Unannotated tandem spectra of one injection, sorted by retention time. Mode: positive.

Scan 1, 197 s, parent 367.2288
91.052 3
101.027 3
103.052 3
137.061 4
165.098 3
183.102 6
195.099 5
209.015 3
209.061 3
221.854 3
227.181 3
243.099 4
251.125 19
252.136 5
289.134 3
308.175 3
309.173 9
349.137 3
350.216 3
365.135 100
365.189 10
365.230 4

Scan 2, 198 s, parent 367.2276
120.037 4
129.069 4
134.036 4
183.100 6
185.116 5
193.102 4
209.112 6
233.117 4
234.127 4
243.097 6
247.089 4
251.127 23
252.129 4
257.147 4
262.135 4
273.097 4
309.166 12
310.169 5
331.281 4
349.196 5
365.135 100
365.188 7

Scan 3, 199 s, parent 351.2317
109.060 49
131.017 47
135.078 55
143.083 53
152.058 49
181.120 53
182.103 47
189.119 45
201.130 49
209.924 49
239.155 61
251.121 45
266.087 47
269.125 51
285.071 45
289.080 53
293.130 55
299.903 51
308.189 47
317.168 51
333.200 61
349.198 100

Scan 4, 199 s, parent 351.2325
110.072 71
111.082 77
119.061 77
122.038 74
147.998 71
151.099 74
166.078 81
168.039 74
179.033 77
195.130 81
235.085 100
237.090 90
270.043 71
273.179 77
288.029 77
294.170 84
298.125 74
304.084 74
309.178 74
333.208 90
349.161 84
349.200 90

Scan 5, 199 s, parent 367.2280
99.046 3
141.092 3
145.102 3
168.070 3
191.107 3
199.100 3
206.087 3
216.099 3
221.014 3
227.127 3
245.127 3
251.125 11
252.137 3
267.164 3
287.166 3
293.045 4
309.167 10
310.170 5
349.193 4
350.237 3
365.135 100
365.193 16

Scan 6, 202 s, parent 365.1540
95.051 42
117.090 35
122.109 35
133.105 37
151.111 68
185.112 60
188.068 38
203.067 42
218.074 35
231.179 42
243.097 62
247.136 42
251.125 86
265.135 46
290.139 37
309.163 100
310.150 37
311.174 37
317.178 35
330.232 43
363.140 68
363.180 48

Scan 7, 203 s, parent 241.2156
109.099 81
111.078 75
115.008 56
123.117 100
155.032 60
157.071 52
160.055 52
163.073 90
181.088 71
205.126 60
207.100 56
209.157 75
214.078 54
220.092 87
223.131 100
224.129 56
225.147 85
226.156 58
228.111 54
238.071 58
239.088 71
239.131 71

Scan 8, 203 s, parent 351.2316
105.031 100
107.088 58
114.842 63
151.095 56
165.126 56
181.120 56
209.069 58
217.145 93
225.064 63
235.093 98
236.089 58
254.936 56
271.121 77
282.111 63
289.137 88
293.134 70
294.142 65
307.139 95
317.179 63
349.116 77
349.157 81
349.201 86

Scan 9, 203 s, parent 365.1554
128.061 34
141.095 34
151.074 36
165.095 37
185.112 54
189.021 34
191.107 34
211.098 36
217.142 36
243.095 50
246.033 39
251.119 39
254.104 46
258.098 36
259.169 53
271.129 36
297.093 34
330.120 37
336.247 37
345.176 70
363.181 69
363.209 100

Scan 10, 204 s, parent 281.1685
101.063 10
107.049 100
108.050 16
121.066 12
133.064 58
134.069 11
135.076 12
147.082 38
153.136 10
161.101 13
165.088 13
169.100 12
176.081 16
187.110 62
188.116 13
212.081 11
262.140 30
263.134 20
265.101 10
279.116 12
279.153 12
281.164 22

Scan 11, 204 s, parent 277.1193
105.032 88
111.075 65
149.021 79
162.974 68
170.079 74
171.091 79
178.066 100
181.160 71
193.971 76
201.060 68
201.991 76
231.040 74
233.093 71
240.057 68
247.930 71
248.052 71
249.099 71
261.154 68
262.139 88
267.019 68
268.095 68
275.207 79

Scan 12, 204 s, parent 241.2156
123.116 72
128.985 45
141.091 47
149.097 45
163.074 74
166.068 51
171.068 55
173.049 49
177.162 45
178.064 62
194.156 49
200.088 45
201.110 64
205.123 83
209.162 92
221.137 53
222.065 47
222.148 100
225.152 55
232.083 47
239.068 55
239.092 55

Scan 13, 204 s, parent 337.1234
107.050 61
125.099 23
130.072 23
139.073 23
145.100 24
156.996 28
166.011 24
168.921 28
175.115 28
177.078 24
178.064 23
187.112 24
212.087 26
221.132 26
227.100 30
236.815 28
245.086 23
260.092 27
275.077 27
287.060 26
294.183 27
335.181 100

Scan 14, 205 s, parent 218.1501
83.988 2
101.059 6
105.031 5
111.044 12
112.048 2
117.088 2
129.055 17
137.094 2
137.129 4
139.007 3
147.010 2
147.116 2
165.087 2
173.996 2
178.073 2
183.102 9
184.112 3
193.058 2
194.076 2
196.090 2
201.113 100
202.113 14

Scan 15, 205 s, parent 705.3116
95.049 14
110.034 11
139.075 15
149.089 11
159.080 12
163.076 17
181.049 69
192.078 11
199.059 15
221.113 13
331.147 19
343.100 21
360.155 15
363.185 16
365.137 100
366.139 17
367.206 13
384.895 13
451.245 12
456.018 12
465.175 16
490.280 12

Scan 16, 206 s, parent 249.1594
117.067 100
121.102 63
123.082 93
126.046 90
133.096 90
142.948 90
151.108 77
153.087 67
164.070 70
179.060 70
189.122 73
197.126 80
209.066 87
223.112 67
225.055 90
229.090 93
239.949 70
247.045 63
247.137 50

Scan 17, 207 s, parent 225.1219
102.069 7
107.085 11
121.104 7
123.093 7
127.075 20
141.086 7
149.061 11
149.099 10
151.110 15
153.088 10
157.071 8
161.093 17
162.191 8
171.062 7
175.913 7
179.107 11
204.089 7
207.143 8
208.112 7
209.151 15
221.094 9
223.094 100

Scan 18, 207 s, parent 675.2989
109.031 5
125.060 10
137.060 15
151.039 94
152.041 16
153.046 5
169.048 14
181.048 24
211.060 5
241.073 5
296.086 5
297.099 5
313.091 100
314.096 19
327.159 17
328.167 6
337.103 11
343.103 5
343.155 6
345.166 7
365.129 14
453.189 5

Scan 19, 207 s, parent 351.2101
111.041 6
137.101 6
154.123 11
165.129 6
167.076 6
171.066 17
181.133 15
189.119 7
192.105 6
199.027 8
201.018 7
207.139 6
225.110 12
229.787 6
250.120 7
277.215 9
309.720 6
323.167 6
349.122 8
349.154 14
349.200 21
351.213 100

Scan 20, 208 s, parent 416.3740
91.056 55
111.082 51
124.083 47
125.061 51
161.104 49
163.079 47
175.107 55
192.076 49
201.113 53
207.144 49
217.141 51
227.103 57
231.124 47
248.096 49
259.057 51
260.050 47
289.122 55
325.139 51
331.140 100
343.237 63
360.262 69
405.751 53

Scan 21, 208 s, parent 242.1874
105.068 50
109.065 48
111.045 86
112.991 67
135.051 48
137.101 50
142.067 74
155.105 100
158.077 64
165.060 60
180.129 55
181.996 50
187.098 50
187.137 50
207.130 57
219.047 55
223.204 60
224.025 69
225.076 62
227.085 62
231.112 55
240.266 62

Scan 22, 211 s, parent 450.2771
100.967 54
127.078 52
137.099 52
163.043 48
182.079 50
205.078 48
207.030 50
209.046 54
240.125 62
249.143 76
250.154 48
285.122 74
286.109 48
288.083 48
323.135 56
329.052 48
346.722 56
364.118 72
413.160 52
433.252 100
434.273 52
448.216 56

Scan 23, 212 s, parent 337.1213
95.087 26
108.077 28
121.069 26
145.100 25
149.057 27
151.074 23
167.089 24
169.017 24
173.110 26
176.029 23
194.073 27
211.127 24
217.123 25
237.160 26
238.157 23
249.033 24
259.115 23
278.140 24
319.154 25
319.201 24
335.149 100
335.181 59

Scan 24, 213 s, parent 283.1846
95.087 3
106.970 3
107.049 100
108.053 18
121.065 7
123.080 3
129.053 3
131.053 3
133.064 20
134.066 3
143.998 3
147.079 13
171.128 4
189.128 34
190.129 11
213.090 7
218.077 3
231.112 3
249.184 3
251.143 3
265.147 6
265.174 3

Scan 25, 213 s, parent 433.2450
107.049 29
108.052 7
121.065 6
131.049 21
133.065 7
149.061 6
157.065 7
185.060 7
187.112 31
203.069 13
213.129 11
233.077 9
245.136 10
305.155 10
307.168 100
308.171 17
349.180 34
350.183 8
361.175 23
362.182 7
379.186 8
380.187 7

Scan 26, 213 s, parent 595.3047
107.047 25
108.055 13
121.065 12
131.051 24
133.051 15
187.109 14
213.123 13
239.134 16
283.172 22
295.102 31
307.169 100
308.169 12
331.168 13
343.198 14
349.179 30
350.179 15
361.175 15
362.182 22
373.176 19
374.179 18
379.195 23
391.192 13

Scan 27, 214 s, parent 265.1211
102.050 4
115.054 17
117.068 8
118.075 6
128.061 14
145.064 12
147.045 6
156.058 8
173.059 68
174.062 13
190.062 33
203.069 10
204.072 8
205.086 100
217.087 22
218.087 7
219.100 6
219.139 5
223.094 11
224.096 5
235.095 10
249.146 8

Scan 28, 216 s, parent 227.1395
91.054 7
95.086 19
101.061 7
105.038 14
105.071 9
107.086 25
121.100 12
125.095 7
133.101 15
135.116 45
136.121 12
139.111 7
145.099 16
149.059 22
163.112 92
164.116 15
181.123 53
185.024 7
206.098 7
209.117 100
210.119 17
219.132 7

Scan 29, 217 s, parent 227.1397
95.085 23
99.040 9
103.052 11
107.085 16
117.070 19
135.116 51
136.119 16
139.073 13
145.103 14
145.930 17
149.058 21
163.112 100
164.113 28
173.094 12
181.121 55
191.106 12
193.119 9
207.140 10
209.117 94
210.120 10
210.155 12
225.112 10

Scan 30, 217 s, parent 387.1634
167.075 22
185.116 20
191.083 20
203.076 20
205.063 24
206.065 17
220.080 18
233.057 20
234.070 19
290.092 19
305.080 24
319.097 25
337.107 100
338.106 22
339.122 57
341.135 20
351.121 68
352.130 28
357.133 30
369.133 70
370.134 18
385.217 38

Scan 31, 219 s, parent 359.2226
105.036 31
105.068 7
106.034 6
110.973 6
111.084 7
129.074 6
149.103 6
163.075 100
164.076 11
165.088 8
181.048 10
183.103 7
189.108 8
209.153 12
214.166 6
235.089 7
238.059 6
245.058 6
257.128 6
302.138 6
322.213 7
357.106 7

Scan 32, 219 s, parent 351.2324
107.087 79
129.069 70
133.101 70
139.076 76
155.000 70
155.069 67
155.096 73
161.066 64
167.074 64
179.007 73
194.159 79
209.115 67
215.139 67
257.118 82
267.178 88
270.164 67
273.146 73
274.064 73
315.157 67
318.214 67
349.163 88
349.200 100

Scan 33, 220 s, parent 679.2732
105.066 9
119.088 8
123.053 9
181.048 18
252.794 8
259.156 9
295.682 10
335.178 13
335.689 8
337.102 31
338.109 9
365.134 100
366.141 14
367.142 8
512.051 10
522.220 8
559.161 9
575.690 8
584.521 10
617.495 10
618.379 8
671.747 8

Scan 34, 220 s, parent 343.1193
101.948 7
105.033 77
106.041 11
119.084 7
121.095 7
124.993 7
127.111 7
128.064 8
148.039 7
163.075 100
164.077 7
166.091 9
199.091 7
238.114 7
251.200 8
259.211 7
265.021 7
289.182 7
291.193 11
311.219 15
313.204 8
319.116 9

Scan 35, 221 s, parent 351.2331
95.049 22
95.083 23
117.073 27
123.075 24
162.069 21
166.091 22
168.116 24
171.099 21
175.112 27
198.038 22
232.144 21
234.075 22
235.165 29
236.136 23
257.201 22
264.093 23
272.098 36
291.186 23
293.141 23
315.172 22
335.208 29
349.192 100

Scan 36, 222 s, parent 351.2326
116.068 9
123.046 11
137.096 9
139.111 9
142.979 9
151.098 17
152.097 11
181.126 11
186.107 9
186.145 12
195.099 14
247.096 13
255.101 10
271.168 10
279.096 9
283.127 10
318.778 10
331.190 10
348.687 10
349.156 16
349.199 100
349.267 9

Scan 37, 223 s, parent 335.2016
105.035 31
105.072 32
106.036 31
115.053 34
121.104 34
145.086 34
149.059 71
150.059 100
155.106 31
164.080 31
185.120 48
191.110 34
205.089 32
205.155 40
208.096 42
209.118 35
281.093 49
284.175 45
299.180 40
303.096 32
315.055 35
333.164 51

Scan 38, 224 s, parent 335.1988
105.035 63
109.924 38
123.042 33
149.063 100
150.062 94
151.120 38
153.092 36
165.083 31
168.070 33
175.149 31
177.060 34
181.959 39
183.135 34
189.086 34
195.069 44
233.194 39
238.160 34
245.105 33
279.207 33
288.100 42
318.090 33
333.193 84

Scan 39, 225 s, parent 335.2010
105.034 65
117.071 53
120.079 100
121.104 39
125.104 56
141.050 44
149.058 100
150.061 86
168.088 39
169.087 42
170.120 40
180.097 40
190.075 42
234.081 40
245.071 39
257.125 49
271.204 39
298.190 42
319.211 39
324.265 47
326.166 44
333.170 61

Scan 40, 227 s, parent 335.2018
105.032 51
109.067 56
129.067 60
135.111 51
137.062 51
139.071 51
149.058 49
151.005 49
151.074 53
165.083 51
173.097 51
207.136 100
227.205 60
233.151 51
235.177 78
273.192 51
296.089 51
316.210 58
317.165 56
319.213 69
333.167 51
333.197 96

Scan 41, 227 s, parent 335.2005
103.050 22
105.035 22
131.044 22
145.110 22
149.061 63
150.065 100
151.108 21
153.089 21
161.061 21
167.067 21
176.071 22
186.118 23
202.107 21
225.100 43
226.107 25
272.076 27
290.176 26
293.181 37
307.073 31
321.104 26
333.085 23
333.201 72

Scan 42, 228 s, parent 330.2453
98.065 6
106.047 6
129.064 6
149.060 100
155.104 9
174.140 6
183.141 11
197.118 9
198.116 6
209.116 42
210.123 19
211.124 10
241.158 7
243.067 5
258.120 6
259.176 6
277.176 9
295.118 5
295.189 62
296.191 20
304.163 6
311.092 6

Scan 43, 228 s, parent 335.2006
105.033 90
106.038 49
123.079 45
123.117 55
131.049 45
131.094 45
143.078 47
149.061 100
149.079 45
150.060 73
168.077 47
173.133 47
189.092 45
200.105 45
209.092 51
220.096 47
221.091 53
249.800 45
259.140 73
314.095 47
318.185 49
333.166 65

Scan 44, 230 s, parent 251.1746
105.035 41
107.085 39
119.084 41
139.113 32
149.101 25
167.063 34
167.104 46
171.099 32
173.082 56
183.095 32
185.075 42
197.013 42
218.162 53
221.138 39
222.106 44
231.106 39
233.152 63
235.134 47
249.143 100

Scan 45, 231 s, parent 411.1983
105.033 5
160.993 3
179.003 3
195.102 2
215.022 2
217.083 100
218.086 24
219.087 3
223.080 11
224.088 3
225.050 2
232.087 4
233.085 2
235.096 2
245.139 2
269.038 2
311.119 4
313.112 3
314.124 3
351.146 3
373.224 2
409.253 3

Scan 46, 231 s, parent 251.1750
103.052 34
112.985 31
116.935 36
147.116 36
175.144 38
179.001 34
179.095 38
196.056 36
198.920 41
203.146 34
217.132 33
220.140 38
222.100 38
223.082 41
231.085 33
232.126 34
232.177 34
233.150 44
233.227 41
235.124 33
249.114 46
249.147 100

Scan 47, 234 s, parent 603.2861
95.087 5
97.066 5
115.051 6
122.100 6
133.064 5
147.071 6
167.087 6
205.093 6
257.160 6
261.110 12
263.076 6
287.163 6
293.154 6
363.165 6
365.134 100
366.137 22
367.150 9
373.220 6
483.165 7
533.691 6
559.664 6
582.345 7

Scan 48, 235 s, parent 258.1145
100.036 13
100.088 13
105.031 66
106.039 16
131.035 11
153.089 14
159.121 12
163.076 100
164.079 21
165.021 13
165.079 11
192.150 12
197.001 12
198.021 11
236.090 17
239.125 49
239.170 13
240.128 18
242.160 12
243.101 12
245.095 25
256.185 13

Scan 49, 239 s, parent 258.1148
96.995 1
105.033 41
106.037 4
112.990 1
115.008 2
117.091 4
160.988 4
163.075 100
164.078 10
165.079 2
179.000 6
191.059 2
197.010 3
215.023 2
220.069 1
223.162 1
236.082 2
239.128 32
240.132 14
241.135 2
249.100 1
250.074 1

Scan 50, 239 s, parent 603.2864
125.064 4
148.090 3
151.098 3
191.101 3
237.135 3
258.099 3
261.109 29
262.116 8
327.183 4
345.176 3
365.067 4
365.135 100
365.205 6
366.138 17
367.144 5
367.207 3
376.153 3
386.136 5
400.187 4
432.248 4
457.225 3
484.191 4

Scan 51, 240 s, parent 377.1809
105.033 7
141.110 13
150.983 7
160.993 9
179.007 7
205.109 6
215.024 7
219.035 6
233.042 7
248.134 7
258.100 100
259.104 18
260.109 6
261.109 9
279.156 7
289.147 7
292.154 7
295.083 11
302.155 7
313.093 9
325.921 7
359.707 7

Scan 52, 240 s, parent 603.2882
125.093 2
131.090 3
133.066 2
245.145 2
261.109 23
271.119 4
288.120 3
307.111 3
353.718 2
364.184 3
365.137 100
365.198 3
366.138 21
367.140 3
375.224 2
387.184 3
405.215 2
433.175 4
443.256 3
453.282 2
460.432 3
475.685 3

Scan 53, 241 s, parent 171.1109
93.032 10
93.068 10
97.029 13
99.010 10
99.044 51
101.023 100
102.026 10
105.071 12
107.086 76
108.090 16
109.100 12
111.044 77
111.081 9
115.039 25
125.096 74
126.096 10
131.109 15
135.081 28
136.086 10
141.051 10
153.091 24
155.108 11

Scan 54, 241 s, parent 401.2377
107.083 46
141.090 26
148.119 27
157.086 41
171.100 63
181.077 25
213.110 42
222.165 26
227.129 49
228.136 34
229.084 40
231.108 26
238.097 27
243.154 26
307.209 32
324.143 36
347.252 28
383.204 100
383.245 26
394.713 26
399.187 27
399.302 32

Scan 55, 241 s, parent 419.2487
157.088 12
171.103 11
181.052 9
189.111 12
213.112 56
214.121 11
227.128 58
228.136 9
231.122 95
233.127 12
245.138 100
246.142 16
254.136 9
261.115 12
286.131 21
311.223 9
381.211 13
383.203 43
384.205 15
385.214 9
401.217 61
402.220 19

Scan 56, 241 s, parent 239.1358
91.055 2
104.949 2
105.034 69
106.036 6
111.082 2
115.051 2
117.094 4
123.042 2
125.895 2
127.039 3
127.075 2
163.075 100
164.079 21
165.136 2
180.137 2
182.063 2
186.148 2
210.065 2
216.073 2
221.197 2
230.122 2
237.115 2

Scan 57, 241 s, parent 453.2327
111.045 7
113.060 8
115.038 4
155.072 10
163.032 4
173.081 3
195.113 4
209.066 3
217.106 6
236.081 6
245.142 3
251.118 5
300.164 3
361.070 4
366.143 3
371.160 4
389.181 6
433.207 100
434.209 56
435.216 11
450.239 3
451.263 17

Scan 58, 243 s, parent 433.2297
99.043 14
101.059 13
111.044 41
113.060 38
127.074 20
155.070 100
156.068 14
173.082 16
213.111 15
217.106 48
227.128 85
228.131 16
231.123 22
243.119 28
245.141 24
261.133 26
345.154 15
383.209 13
389.180 71
390.179 26
401.217 25
413.214 43

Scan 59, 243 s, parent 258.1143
105.034 25
106.037 4
112.992 2
117.001 2
117.091 13
123.044 2
154.070 1
160.991 9
163.076 100
164.077 11
179.001 6
184.008 1
197.011 6
197.083 9
206.088 3
209.063 2
215.023 2
221.115 1
236.086 1
239.129 55
240.132 19
241.132 2

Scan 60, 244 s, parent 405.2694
91.058 6
97.103 6
125.096 9
143.106 6
171.100 19
172.106 5
189.112 14
199.132 4
217.141 54
218.144 12
227.126 28
228.138 5
245.138 59
246.141 22
261.107 4
295.194 5
313.197 8
369.227 30
370.228 9
387.237 100
388.240 15
403.216 5

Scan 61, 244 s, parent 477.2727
105.034 42
106.035 7
117.090 11
163.075 100
164.078 13
184.111 4
213.107 4
216.090 5
227.064 4
239.127 84
240.131 12
246.136 4
256.099 5
322.067 5
358.212 4
361.180 5
398.431 4
407.303 5
443.316 4
447.006 4
459.256 6
475.258 6

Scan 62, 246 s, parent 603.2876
115.006 5
145.095 7
173.137 7
175.146 4
211.130 5
213.044 4
250.813 5
261.110 36
262.111 6
299.824 5
353.191 4
363.174 6
365.090 4
365.136 100
365.196 7
366.139 37
366.201 4
367.136 7
367.192 6
469.237 5
517.812 4
587.363 5

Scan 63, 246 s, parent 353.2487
98.977 17
115.051 17
129.015 20
133.105 19
135.125 18
137.017 19
139.073 17
155.069 22
168.132 19
184.078 18
195.106 20
199.086 20
231.106 17
231.130 17
241.075 17
249.143 17
258.104 18
272.112 20
288.117 19
304.160 19
351.170 29
351.211 100

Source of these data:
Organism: Homo sapiens
Instrument: maXis
Preparation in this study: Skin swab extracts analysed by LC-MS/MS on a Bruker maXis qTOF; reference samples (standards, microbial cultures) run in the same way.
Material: skin swab
Dataset: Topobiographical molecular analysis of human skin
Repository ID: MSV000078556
